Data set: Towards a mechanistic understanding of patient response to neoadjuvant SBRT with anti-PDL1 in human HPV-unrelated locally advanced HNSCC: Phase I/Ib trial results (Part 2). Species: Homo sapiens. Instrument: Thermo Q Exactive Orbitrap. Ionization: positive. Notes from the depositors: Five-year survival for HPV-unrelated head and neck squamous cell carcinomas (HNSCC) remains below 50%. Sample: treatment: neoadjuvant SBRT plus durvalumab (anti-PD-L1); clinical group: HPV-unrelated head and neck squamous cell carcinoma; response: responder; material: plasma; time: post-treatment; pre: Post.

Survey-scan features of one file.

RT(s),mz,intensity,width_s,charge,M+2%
27,121.966,2.0e4,5,-,-
27,70.013,1.9e4,7,-,-
27,159.964,1.7e4,3,-,-
27,193.159,1.6e4,7,-,-
28,297.897,2.1e4,6,-,-
28,84.960,2.0e4,3,-,-
28,307.889,1.7e4,7,-,-
28,159.006,2.0e4,15,-,-
28,153.998,2.0e4,4,-,-
29,131.534,2.1e5,7,-,-
29,125.529,3.2e4,5,-,-
29,158.081,2.6e4,23,-,-
29,127.087,2.4e4,6,-,-
29,99.092,2.0e4,8,-,-
29,334.911,1.8e4,9,-,-
29,173.081,1.8e4,5,-,-
29,138.480,1.8e4,8,-,-
29,201.991,1.8e4,5,-,-
29,271.226,1.7e4,5,-,-
29,129.054,2.5e4,5,-,-
29,135.117,2.4e4,18,-,-
29,172.169,2.1e4,2,-,-
29,232.154,2.1e4,7,-,-
29,161.128,2.0e4,6,-,-
29,100.112,1.9e4,6,-,-
29,367.991,1.9e4,3,-,-
29,204.989,1.7e4,3,-,-
29,140.068,1.6e4,3,-,-
29,371.020,1.7e4,5,-,-
29,205.107,1.6e4,2,-,-
30,203.994,2.0e4,4,-,-
30,86.087,1.6e4,2,-,-
30,253.070,3.0e4,24,-,-
30,181.122,2.4e4,16,-,-
30,85.028,2.3e4,10,-,-
30,171.138,2.2e4,18,-,-
30,173.117,2.1e4,4,-,-
30,111.080,1.9e4,10,-,-
30,156.102,1.8e4,2,-,-
31,125.060,2.0e4,13,-,-
31,184.961,1.6e4,6,-,-
31,137.133,1.5e4,3,-,-
31,159.964,1.5e4,3,-,-
31,112.520,6.6e4,4,-,-
31,211.044,1.9e4,3,-,-
31,199.001,1.7e4,5,-,-
31,151.937,1.6e4,3,-,-
32,78.999,2.2e4,11,-,-
32,436.341,1.8e4,2,-,-
32,199.999,1.9e4,8,-,-
32,101.011,1.9e4,2,-,-
32,119.014,1.7e4,3,-,-
33,129.055,2.4e4,2,-,-
34,180.950,2.6e5,2,-,-
34,182.947,2.4e5,2,-,-
34,151.950,4.1e5,2,-,-
34,153.948,2.3e5,2,-,-
34,167.963,1.8e5,1,-,-
34,169.960,1.1e5,1,-,-
34,121.958,9.3e4,1,-,-
34,171.959,8.8e4,2,-,-
34,89.507,3.7e5,2,-,-
34,74.032,3.2e5,1,-,-
34,158.981,2.3e5,3,-,-
34,315.941,1.9e5,3,-,-
34,133.968,1.7e5,3,-,-
34,110.522,1.2e5,3,-,-
35,198.010,3.4e5,3,-,-
35,218.984,3.2e5,3,-,-
35,159.017,3.1e5,3,-,-
35,271.916,3.0e5,2,-,-
35,299.970,2.9e5,3,-,-
35,115.957,2.8e5,3,-,-
35,279.924,2.8e5,3,-,-
35,117.990,2.4e5,2,-,-
35,283.992,2.4e5,3,-,-
35,442.878,2.3e5,2,-,-
35,216.018,2.3e5,3,-,-
35,288.938,2.2e5,3,-,-
35,235.951,2.1e5,2,-,-
35,312.942,1.9e5,2,-,-
35,155.013,1.7e5,3,-,-
35,170.041,1.7e5,2,-,-
35,144.992,1.6e5,3,-,-
35,130.023,1.5e5,2,-,-
35,489.853,1.2e5,2,-,-
35,361.892,1.1e5,2,-,-
35,183.033,8.3e4,2,-,-
35,165.051,3.1e5,3,-,-
35,254.986,2.8e5,2,-,-
35,359.895,2.8e5,2,-,-
35,101.053,1.9e5,3,-,-
35,197.041,1.7e5,3,-,-
35,260.924,1.7e5,3,-,-
35,161.014,1.5e5,2,-,-
35,136.062,1.1e5,2,-,-
35,203.059,1.1e5,3,-,-
35,371.957,1.0e5,2,-,-
35,222.899,1.0e5,2,-,-
35,195.061,9.8e4,2,-,-
35,353.946,4.1e5,3,1,29
35,224.989,3.0e5,2,-,-
35,105.003,3.0e5,3,-,-
35,229.937,3.0e5,3,-,-
35,138.511,2.7e5,3,-,-
35,247.948,2.6e5,3,-,-
35,225.986,2.3e5,2,-,-
35,300.963,2.2e5,3,-,-
35,156.014,2.1e5,3,-,-
35,394.973,1.7e5,2,-,-
35,302.003,1.7e5,2,-,-
35,256.983,1.6e5,3,-,-
35,263.946,1.6e5,2,-,-
35,174.991,1.5e5,2,-,-
35,182.962,1.5e5,2,-,-
35,103.548,1.4e5,2,-,-
35,139.527,1.4e5,2,-,-
35,204.888,1.2e5,2,-,-
35,455.909,1.2e5,2,-,-
35,106.992,1.1e5,3,-,-
35,265.922,1.0e5,2,-,-
35,314.943,1.0e5,2,-,-
35,260.935,9.3e4,2,-,-
35,202.039,9.2e4,2,-,-
36,142.052,4.1e5,3,-,-
36,84.038,3.5e5,3,-,-
36,410.950,3.0e5,3,-,-
36,184.003,2.9e5,3,-,-
36,89.545,2.8e5,2,-,-
36,104.523,2.8e5,3,-,-
36,127.003,2.0e5,3,-,-
36,175.002,1.9e5,3,-,-
36,80.988,1.9e5,3,-,-
36,251.929,1.6e5,3,-,-
36,92.024,1.5e5,3,-,-
36,483.904,1.4e5,2,-,-
36,95.542,1.3e5,2,-,-
36,225.029,1.1e5,3,-,-
36,119.988,1.0e5,2,-,-
36,140.002,4.0e5,3,-,-
36,181.028,3.7e5,3,-,-
36,170.066,3.6e5,3,-,-
36,426.928,3.1e5,2,-,-
36,263.925,3.0e5,3,-,-
36,186.019,2.9e5,3,-,-
36,346.908,2.9e5,3,-,-
36,474.832,2.9e5,3,-,-
36,155.505,2.7e5,2,-,-
36,157.028,2.5e5,3,-,-
36,333.447,2.5e5,2,-,-
36,104.532,2.4e5,3,-,-
36,115.028,2.4e5,2,-,-
36,136.008,2.4e5,2,-,-
36,325.951,2.2e5,2,-,-
36,146.499,2.2e5,3,-,-
36,375.873,2.1e5,3,-,-
36,247.912,2.1e5,3,-,-
36,274.914,2.1e5,3,-,-
36,68.982,2.0e5,2,-,-
36,243.959,2.0e5,2,-,-
36,211.039,1.9e5,2,-,-
36,158.012,1.9e5,3,-,-
36,88.953,1.5e5,3,-,-
36,106.037,1.5e5,1,-,-
36,145.017,1.4e5,3,-,-
36,218.910,1.3e5,2,-,-
36,588.813,1.2e5,3,-,-
36,170.009,1.2e5,3,-,-
36,148.027,1.1e5,2,-,-
36,163.027,1.1e5,2,-,-
36,387.934,1.1e5,2,-,-
36,300.023,1.1e5,2,-,-
36,372.924,1.1e5,2,-,-
36,114.026,1.0e5,3,-,-
36,107.529,1.0e5,2,-,-
36,200.007,9.2e4,3,-,-
36,75.032,9.1e4,2,-,-
36,186.043,3.9e5,3,-,-
36,93.015,3.5e5,3,-,-
36,499.881,3.2e5,3,-,-
36,328.897,3.0e5,3,-,-
36,126.983,3.0e5,3,-,-
36,362.886,2.8e5,2,-,-
36,101.528,2.7e5,3,-,-
36,320.922,2.4e5,2,-,-
36,91.528,2.2e5,3,-,-
36,158.049,2.1e5,3,-,-
36,111.549,2.1e5,3,-,-
36,312.934,1.9e5,2,-,-
36,133.976,1.8e5,2,-,-
36,190.965,1.8e5,2,-,-
36,284.986,1.7e5,2,-,-
36,85.515,1.7e5,2,-,-
36,177.007,1.5e5,3,-,-
36,71.011,1.5e5,2,-,-
36,86.992,1.4e5,2,-,-
36,117.022,1.4e5,3,-,-
36,140.015,1.4e5,3,-,-
36,74.975,1.3e5,2,-,-
36,79.516,1.2e5,2,-,-
